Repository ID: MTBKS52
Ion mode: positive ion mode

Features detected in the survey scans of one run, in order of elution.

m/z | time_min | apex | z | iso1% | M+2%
535.520 | 15.17 | 1.6e1 | - | - | -
497.504 | 15.17 | 1.3e1 | - | - | -
554.575 | 15.18 | 3.0e1 | - | - | -
634.642 | 15.18 | 2.9e1 | - | - | -
241.893 | 15.18 | 2.5e1 | - | - | -
158.994 | 15.18 | 1.0e1 | - | - | -
110.022 | 15.19 | 3.4e1 | - | - | -
256.924 | 15.19 | 2.7e1 | - | - | -
178.995 | 15.19 | 1.7e1 | - | - | -
674.690 | 15.19 | 1.5e1 | - | - | -
548.526 | 15.20 | 3.5e1 | - | - | -
596.628 | 15.20 | 2.6e1 | - | - | -
149.033 | 15.20 | 1.5e1 | - | - | -
616.584 | 15.20 | 1.9e1 | - | - | -
577.554 | 15.20 | 1.8e1 | - | - | -
575.551 | 15.20 | 1.3e1 | - | - | -
592.584 | 15.21 | 3.8e1 | - | - | -
715.209 | 15.21 | 1.9e1 | - | - | -
125.974 | 15.21 | 1.3e1 | - | - | -
295.902 | 15.21 | 1.2e1 | - | - | -
527.542 | 15.21 | 9.1e0 | - | - | -
524.531 | 15.22 | 3.5e1 | - | - | -
564.554 | 15.22 | 3.3e1 | - | - | -
338.353 | 15.22 | 3.1e1 | - | - | -
492.813 | 15.22 | 1.1e1 | - | - | -
112.969 | 15.22 | 7.7e0 | - | - | -
171.155 | 15.22 | 7.1e0 | - | - | -
453.796 | 15.23 | 3.9e1 | - | - | -
580.588 | 15.23 | 2.7e1 | - | - | -
494.490 | 15.24 | 2.7e1 | - | - | -
244.898 | 15.24 | 2.2e1 | - | - | -
103.959 | 15.24 | 1.4e1 | - | - | -
247.881 | 15.24 | 1.0e1 | - | - | -
138.983 | 15.25 | 3.9e1 | - | - | -
536.525 | 15.25 | 3.5e1 | - | - | -
632.625 | 15.25 | 3.0e1 | - | - | -
286.920 | 15.25 | 2.4e1 | - | - | -
616.599 | 15.25 | 2.2e1 | - | - | -
638.664 | 15.25 | 1.9e1 | - | - | -
207.024 | 15.25 | 9.1e0 | - | - | -
552.567 | 15.26 | 3.6e1 | - | - | -
604.585 | 15.26 | 3.3e1 | 1 | 36 | -
520.498 | 15.26 | 2.9e1 | - | - | -
498.517 | 15.26 | 2.5e1 | - | - | -
608.622 | 15.26 | 2.5e1 | - | - | -
619.602 | 15.26 | 1.8e1 | - | - | -
113.522 | 15.26 | 2.1e1 | - | - | -
158.984 | 15.26 | 1.1e1 | - | - | -
111.282 | 15.26 | 8.9e0 | - | - | -
523.515 | 15.27 | 1.5e1 | - | - | -
472.491 | 15.27 | 7.1e0 | - | - | -
594.618 | 15.28 | 3.4e1 | - | - | -
482.486 | 15.28 | 3.0e1 | - | - | -
600.566 | 15.28 | 2.3e1 | - | - | -
157.001 | 15.28 | 2.2e1 | - | - | -
518.479 | 15.28 | 1.7e1 | - | - | -
185.996 | 15.28 | 8.1e0 | - | - | -
576.550 | 15.29 | 3.1e1 | - | - | -
506.481 | 15.29 | 2.3e1 | - | - | -
660.661 | 15.29 | 1.8e1 | - | - | -
124.970 | 15.29 | 1.5e1 | - | - | -
544.508 | 15.29 | 1.3e1 | - | - | -
643.595 | 15.29 | 1.2e1 | - | - | -
136.023 | 15.29 | 7.1e0 | - | - | -
540.555 | 15.30 | 3.9e1 | - | - | -
588.557 | 15.30 | 2.8e1 | - | - | -
427.306 | 15.30 | 1.3e1 | - | - | -
603.568 | 15.30 | 1.1e1 | - | - | -
522.520 | 15.31 | 4.3e1 | - | - | -
114.020 | 15.31 | 2.6e1 | - | - | -
637.323 | 15.31 | 1.4e1 | - | - | -
182.197 | 15.31 | 1.3e1 | - | - | -
623.672 | 15.31 | 1.1e1 | - | - | -
604.596 | 15.31 | 3.1e1 | - | - | -
563.551 | 15.31 | 1.9e1 | - | - | -
109.523 | 15.31 | 1.1e1 | - | - | -
391.296 | 15.31 | 1.0e1 | - | - | -
112.969 | 15.31 | 8.7e0 | - | - | -
620.622 | 15.32 | 3.8e1 | - | - | -
453.801 | 15.32 | 3.5e1 | - | - | -
563.533 | 15.32 | 2.1e1 | - | - | -
565.555 | 15.32 | 1.8e1 | - | - | -
584.521 | 15.32 | 1.6e1 | - | - | -
163.997 | 15.32 | 1.0e1 | - | - | -
592.595 | 15.33 | 3.7e1 | - | - | -
549.533 | 15.33 | 2.4e1 | - | - | -
658.630 | 15.33 | 2.3e1 | - | - | -
555.573 | 15.33 | 1.6e1 | - | - | -
467.447 | 15.33 | 8.1e0 | - | - | -
582.606 | 15.34 | 2.8e1 | - | - | -
577.549 | 15.34 | 2.3e1 | - | - | -
628.594 | 15.34 | 1.8e1 | - | - | -
554.576 | 15.35 | 3.5e1 | - | - | -
526.539 | 15.35 | 2.7e1 | - | - | -
602.577 | 15.35 | 2.5e1 | - | - | -
551.551 | 15.35 | 2.3e1 | - | - | -
661.661 | 15.35 | 2.0e1 | - | - | -
508.502 | 15.36 | 3.5e1 | - | - | -
636.647 | 15.36 | 3.2e1 | - | - | -
644.607 | 15.36 | 2.0e1 | - | - | -
302.901 | 15.36 | 1.4e1 | - | - | -
608.627 | 15.37 | 3.7e1 | - | - | -
146.988 | 15.37 | 3.2e1 | - | - | -
560.534 | 15.37 | 2.9e1 | - | - | -
586.537 | 15.37 | 2.4e1 | - | - | -
561.516 | 15.37 | 1.7e1 | - | - | -
587.563 | 15.37 | 1.2e1 | - | - | -
102.134 | 15.37 | 2.9e1 | - | - | -
652.697 | 15.37 | 2.1e1 | - | - | -
304.906 | 15.37 | 9.1e0 | - | - | -
604.583 | 15.38 | 3.0e1 | - | - | -
494.484 | 15.38 | 2.4e1 | - | - | -
522.510 | 15.39 | 3.7e1 | - | - | -
100.963 | 15.39 | 1.4e1 | - | - | -
635.643 | 15.40 | 1.5e1 | - | - | -
102.510 | 15.40 | 1.3e1 | - | - | -
113.519 | 15.40 | 1.1e1 | - | - | -
510.510 | 15.41 | 3.7e1 | - | - | -
244.895 | 15.41 | 2.7e1 | - | - | -
616.592 | 15.41 | 2.6e1 | - | - | -
676.684 | 15.41 | 2.2e1 | - | - | -
660.646 | 15.41 | 2.1e1 | - | - | -
663.667 | 15.41 | 1.9e1 | - | - | -
581.608 | 15.41 | 1.8e1 | - | - | -
113.975 | 15.41 | 1.7e1 | - | - | -
492.474 | 15.41 | 1.7e1 | - | - | -
170.108 | 15.41 | 1.0e1 | - | - | -
215.897 | 15.41 | 7.5e0 | - | - | -
568.584 | 15.42 | 3.4e1 | - | - | -
383.291 | 15.42 | 1.2e1 | - | - | -
149.030 | 15.42 | 1.0e1 | - | - | -
295.893 | 15.42 | 7.1e0 | - | - | -
153.962 | 15.42 | 5.1e0 | - | - | -
524.526 | 15.42 | 4.2e1 | - | - | -
602.586 | 15.42 | 3.1e1 | - | - | -
520.490 | 15.42 | 2.9e1 | - | - | -
484.497 | 15.42 | 2.3e1 | - | - | -
651.669 | 15.42 | 1.8e1 | - | - | -
670.623 | 15.42 | 1.5e1 | - | - | -
619.609 | 15.42 | 1.4e1 | - | - | -
124.968 | 15.42 | 1.3e1 | - | - | -
167.993 | 15.42 | 1.3e1 | - | - | -
140.961 | 15.43 | 1.8e1 | - | - | -
136.026 | 15.43 | 1.4e1 | - | - | -
504.471 | 15.43 | 1.0e1 | - | - | -
443.345 | 15.43 | 9.1e0 | - | - | -
453.793 | 15.44 | 2.9e1 | - | - | -
650.661 | 15.44 | 2.4e1 | - | - | -
183.970 | 15.44 | 1.7e1 | - | - | -
561.531 | 15.44 | 1.5e1 | - | - | -
442.458 | 15.44 | 9.1e0 | - | - | -
102.011 | 15.44 | 6.1e0 | - | - | -
338.347 | 15.45 | 3.4e1 | - | - | -
544.482 | 15.45 | 1.4e1 | - | - | -
639.172 | 15.45 | 1.1e1 | - | - | -
147.953 | 15.45 | 8.1e0 | - | - | -
562.544 | 15.46 | 4.2e1 | - | - | -
582.600 | 15.46 | 2.8e1 | - | - | -
546.513 | 15.46 | 2.5e1 | - | - | -
533.512 | 15.46 | 2.1e1 | - | - | -
618.614 | 15.47 | 3.2e1 | - | - | -
579.577 | 15.47 | 2.6e1 | - | - | -
704.718 | 15.47 | 1.5e1 | - | - | -
521.502 | 15.47 | 1.4e1 | - | - | -
485.497 | 15.47 | 1.4e1 | - | - | -
338.354 | 15.48 | 3.6e1 | - | - | -
660.657 | 15.48 | 2.5e1 | - | - | -
644.629 | 15.48 | 2.4e1 | - | - | -
553.564 | 15.48 | 2.2e1 | - | - | -
563.539 | 15.48 | 2.1e1 | - | - | -
549.537 | 15.48 | 1.7e1 | - | - | -
649.652 | 15.48 | 1.7e1 | - | - | -
470.491 | 15.48 | 1.4e1 | - | - | -
115.971 | 15.48 | 4.1e1 | - | - | -
245.891 | 15.48 | 4.1e1 | - | - | -
565.563 | 15.48 | 2.8e1 | - | - | -
630.610 | 15.48 | 2.3e1 | - | - | -
702.685 | 15.48 | 1.8e1 | - | - | -
688.681 | 15.48 | 1.7e1 | - | - | -
601.576 | 15.48 | 1.5e1 | - | - | -
928.258 | 15.48 | 1.4e1 | - | - | -
302.910 | 15.48 | 1.3e1 | - | - | -
273.177 | 15.48 | 1.3e1 | - | - | -
634.629 | 15.49 | 3.3e1 | - | - | -
560.522 | 15.49 | 2.8e1 | 1 | 55 | -
102.515 | 15.49 | 8.1e0 | - | - | -
604.598 | 15.50 | 3.4e1 | - | - | -
138.985 | 15.50 | 3.2e1 | - | - | -
482.480 | 15.50 | 2.4e1 | - | - | -
628.582 | 15.50 | 1.9e1 | - | - | -
523.511 | 15.50 | 1.6e1 | - | - | -
403.817 | 15.50 | 8.1e0 | - | - | -
498.527 | 15.51 | 3.0e1 | - | - | -
313.912 | 15.51 | 2.3e1 | - | - | -
620.618 | 15.52 | 3.9e1 | - | - | -
607.590 | 15.52 | 2.2e1 | - | - | -
927.250 | 15.52 | 2.0e1 | - | - | -
535.501 | 15.52 | 1.8e1 | - | - | -
634.644 | 15.53 | 3.5e1 | - | - | -
586.548 | 15.53 | 3.2e1 | - | - | -
624.644 | 15.53 | 2.6e1 | - | - | -
498.514 | 15.53 | 2.5e1 | - | - | -
692.687 | 15.53 | 1.9e1 | - | - | -
686.655 | 15.53 | 1.9e1 | - | - | -
617.605 | 15.53 | 1.6e1 | - | - | -
182.200 | 15.53 | 1.5e1 | - | - | -
551.551 | 15.53 | 2.6e1 | - | - | -
137.971 | 15.53 | 1.7e1 | - | - | -
507.484 | 15.53 | 1.5e1 | - | - | -
493.471 | 15.53 | 1.2e1 | - | - | -
574.549 | 15.54 | 3.0e1 | - | - | -
658.637 | 15.54 | 2.7e1 | - | - | -
453.807 | 15.54 | 2.0e1 | - | - | -
665.683 | 15.54 | 1.9e1 | - | - | -
103.963 | 15.54 | 1.8e1 | - | - | -
673.663 | 15.54 | 1.6e1 | - | - | -
512.527 | 15.55 | 3.2e1 | - | - | -
565.561 | 15.55 | 3.2e1 | - | - | -
582.609 | 15.55 | 2.8e1 | - | - | -
605.589 | 15.55 | 2.5e1 | - | - | -
117.967 | 15.55 | 2.1e1 | - | - | -
480.461 | 15.55 | 1.8e1 | - | - | -
569.593 | 15.55 | 1.7e1 | - | - | -
100.962 | 15.55 | 1.7e1 | - | - | -
632.625 | 15.56 | 3.0e1 | - | - | -
286.924 | 15.56 | 1.7e1 | - | - | -
618.605 | 15.57 | 3.5e1 | - | - | -
496.491 | 15.57 | 2.8e1 | - | - | -
652.685 | 15.57 | 2.3e1 | - | - | -
640.589 | 15.57 | 1.6e1 | - | - | -
509.520 | 15.57 | 1.5e1 | - | - | -
101.966 | 15.57 | 1.2e1 | - | - | -
603.569 | 15.58 | 2.2e1 | - | - | -
105.960 | 15.58 | 8.1e0 | - | - | -
463.421 | 15.58 | 7.1e0 | - | - | -
624.651 | 15.59 | 3.5e1 | - | - | -
103.959 | 15.59 | 2.1e1 | - | - | -
616.582 | 15.59 | 3.7e1 | - | - | -
567.584 | 15.59 | 3.1e1 | - | - | -
644.619 | 15.59 | 2.6e1 | - | - | -
589.551 | 15.59 | 2.2e1 | - | - | -
680.711 | 15.59 | 2.0e1 | - | - | -
527.536 | 15.59 | 1.6e1 | - | - | -
559.508 | 15.59 | 1.4e1 | - | - | -
413.277 | 15.59 | 1.2e1 | - | - | -
109.520 | 15.59 | 1.1e1 | - | - | -
110.523 | 15.59 | 9.1e0 | - | - | -
490.442 | 15.59 | 7.1e0 | - | - | -
602.582 | 15.60 | 3.5e1 | - | - | -
614.575 | 15.60 | 3.1e1 | - | - | -
508.490 | 15.60 | 3.0e1 | - | - | -
525.530 | 15.60 | 2.3e1 | - | - | -
535.516 | 15.60 | 2.0e1 | - | - | -
558.502 | 15.60 | 1.9e1 | - | - | -
579.585 | 15.61 | 2.9e1 | - | - | -
553.565 | 15.61 | 2.8e1 | - | - | -
523.509 | 15.61 | 1.7e1 | - | - | -
492.463 | 15.61 | 1.5e1 | - | - | -
302.908 | 15.61 | 1.4e1 | - | - | -
124.971 | 15.61 | 1.1e1 | - | - | -
464.427 | 15.61 | 6.1e0 | - | - | -
547.502 | 15.62 | 8.1e0 | - | - | -
186.988 | 15.63 | 3.7e1 | - | - | -
145.961 | 15.64 | 3.0e1 | - | - | -
142.993 | 15.64 | 2.9e1 | - | - | -
482.474 | 15.64 | 2.2e1 | - | - | -
572.524 | 15.64 | 2.2e1 | - | - | -
555.571 | 15.64 | 2.0e1 | - | - | -
656.624 | 15.64 | 1.6e1 | - | - | -
101.513 | 15.64 | 2.8e1 | - | - | -
686.668 | 15.64 | 2.0e1 | - | - | -
632.613 | 15.65 | 3.7e1 | - | - | -
602.572 | 15.65 | 3.3e1 | - | - | -
497.496 | 15.65 | 1.7e1 | - | - | -
407.349 | 15.66 | 3.0e1 | - | - | -
674.671 | 15.66 | 2.4e1 | - | - | -
628.586 | 15.66 | 2.3e1 | - | - | -
666.682 | 15.66 | 2.2e1 | - | - | -
633.624 | 15.66 | 2.0e1 | - | - | -
639.658 | 15.66 | 1.6e1 | - | - | -
681.706 | 15.66 | 1.3e1 | - | - | -
472.485 | 15.66 | 1.1e1 | - | - | -
534.515 | 15.67 | 3.7e1 | - | - | -
574.540 | 15.67 | 3.2e1 | - | - | -
715.204 | 15.67 | 2.3e1 | - | - | -
241.896 | 15.67 | 1.9e1 | - | - | -
480.454 | 15.67 | 1.4e1 | - | - | -
100.960 | 15.67 | 1.2e1 | - | - | -
157.000 | 15.67 | 1.2e1 | - | - | -
154.973 | 15.67 | 9.1e0 | - | - | -
664.691 | 15.68 | 3.2e1 | - | - | -
644.627 | 15.68 | 2.8e1 | - | - | -
575.551 | 15.68 | 1.9e1 | - | - | -
691.705 | 15.68 | 1.2e1 | - | - | -
247.882 | 15.68 | 8.0e0 | - | - | -
124.091 | 15.68 | 6.1e0 | - | - | -
551.536 | 15.69 | 2.9e1 | - | - | -
101.509 | 15.69 | 2.0e1 | - | - | -
700.694 | 15.69 | 1.7e1 | - | - | -
136.025 | 15.69 | 1.1e1 | - | - | -
625.641 | 15.69 | 2.1e1 | - | - | -
137.971 | 15.69 | 1.5e1 | - | - | -
114.023 | 15.69 | 1.3e1 | - | - | -
680.725 | 15.69 | 1.3e1 | - | - | -
236.174 | 15.69 | 8.1e0 | - | - | -
610.633 | 15.70 | 3.4e1 | - | - | -
619.619 | 15.70 | 2.6e1 | - | - | -
657.630 | 15.70 | 1.3e1 | - | - | -
481.468 | 15.70 | 8.7e0 | - | - | -
646.637 | 15.71 | 3.4e1 | - | - | -
102.134 | 15.71 | 2.9e1 | - | - | -
621.619 | 15.71 | 2.5e1 | - | - | -
138.985 | 15.71 | 1.8e1 | - | - | -
468.471 | 15.71 | 1.5e1 | - | - | -
615.560 | 15.71 | 1.5e1 | - | - | -
408.363 | 15.71 | 1.3e1 | - | - | -
786.532 | 15.71 | 1.2e1 | - | - | -
486.519 | 15.71 | 9.1e0 | - | - | -
588.554 | 15.72 | 4.3e1 | - | - | -
841.527 | 15.72 | 4.2e1 | - | - | -
541.569 | 15.72 | 2.6e1 | - | - | -
514.547 | 15.72 | 1.4e1 | - | - | -
500.522 | 15.72 | 1.0e1 | - | - | -
733.740 | 15.72 | 8.7e0 | - | - | -
654.602 | 15.73 | 1.5e1 | - | - | -
558.521 | 15.73 | 1.5e1 | - | - | -
526.434 | 15.73 | 7.1e0 | - | - | -
624.644 | 15.74 | 3.7e1 | - | - | -
636.661 | 15.74 | 3.4e1 | - | - | -
508.496 | 15.74 | 3.0e1 | - | - | -
560.531 | 15.74 | 2.8e1 | - | - | -
553.555 | 15.74 | 2.7e1 | - | - | -
631.608 | 15.74 | 2.3e1 | - | - | -
583.614 | 15.74 | 1.6e1 | - | - | -
245.892 | 15.75 | 2.7e1 | - | - | -
542.567 | 15.75 | 2.3e1 | - | - | -
633.617 | 15.75 | 2.3e1 | - | - | -
183.975 | 15.75 | 1.4e1 | - | - | -
650.658 | 15.75 | 4.0e1 | 1 | 63 | -
577.570 | 15.75 | 2.7e1 | - | - | -
547.497 | 15.75 | 1.5e1 | - | - | -
618.603 | 15.76 | 4.2e1 | - | - | -
146.986 | 15.76 | 3.1e1 | - | - | -
551.554 | 15.76 | 2.8e1 | - | - | -
182.197 | 15.76 | 1.5e1 | - | - | -
533.500 | 15.76 | 1.4e1 | - | - | -
529.578 | 15.76 | 9.6e0 | - | - | -
582.597 | 15.77 | 4.2e1 | - | - | -
186.991 | 15.77 | 3.4e1 | - | - | -
603.581 | 15.77 | 2.3e1 | - | - | -
225.006 | 15.77 | 1.2e1 | - | - | -
164.003 | 15.77 | 8.1e0 | - | - | -
616.582 | 15.78 | 3.2e1 | 1 | 59 | -
644.617 | 15.78 | 2.9e1 | - | - | -
114.020 | 15.78 | 1.5e1 | - | - | -
413.283 | 15.78 | 1.4e1 | - | - | -
519.483 | 15.78 | 1.2e1 | - | - | -
245.888 | 15.79 | 3.1e1 | - | - | -
165.990 | 15.79 | 1.7e1 | - | - | -
105.957 | 15.79 | 9.1e0 | - | - | -
562.544 | 15.80 | 4.3e1 | - | - | -
145.967 | 15.80 | 3.2e1 | - | - | -
498.508 | 15.80 | 3.0e1 | - | - | -
660.658 | 15.80 | 2.9e1 | - | - | -
546.502 | 15.80 | 2.6e1 | - | - | -
570.491 | 15.80 | 1.6e1 | - | - | -
399.225 | 15.80 | 8.1e0 | - | - | -
768.743 | 15.80 | 5.1e0 | - | - | -
658.639 | 15.80 | 3.0e1 | - | - | -
635.633 | 15.80 | 2.7e1 | - | - | -
600.568 | 15.80 | 2.7e1 | - | - | -
572.522 | 15.80 | 2.1e1 | - | - | -
626.584 | 15.80 | 1.7e1 | - | - | -
645.631 | 15.80 | 1.4e1 | - | - | -
466.442 | 15.80 | 1.3e1 | - | - | -
109.524 | 15.80 | 1.1e1 | - | - | -
619.435 | 15.80 | 8.2e0 | - | - | -
526.543 | 15.81 | 3.9e1 | - | - | -
510.511 | 15.81 | 3.9e1 | - | - | -
506.480 | 15.81 | 2.8e1 | - | - | -
672.646 | 15.81 | 2.4e1 | - | - | -
453.792 | 15.81 | 2.1e1 | - | - | -
679.689 | 15.81 | 2.0e1 | - | - | -
540.559 | 15.82 | 4.2e1 | - | - | -
579.580 | 15.82 | 3.4e1 | - | - | -
688.684 | 15.82 | 2.9e1 | - | - | -
103.963 | 15.82 | 2.2e1 | - | - | -
521.494 | 15.82 | 1.8e1 | - | - | -
758.787 | 15.82 | 1.0e1 | - | - | -
117.965 | 15.82 | 1.0e1 | - | - | -
458.480 | 15.82 | 8.1e0 | - | - | -
304.906 | 15.82 | 6.1e0 | - | - | -
605.593 | 15.83 | 2.6e1 | - | - | -
142.996 | 15.83 | 2.3e1 | - | - | -
589.562 | 15.83 | 2.3e1 | - | - | -
391.305 | 15.83 | 8.1e0 | - | - | -
520.489 | 15.84 | 2.9e1 | - | - | -
614.581 | 15.84 | 2.9e1 | - | - | -
113.970 | 15.84 | 1.7e1 | - | - | -
183.968 | 15.84 | 1.6e1 | - | - | -
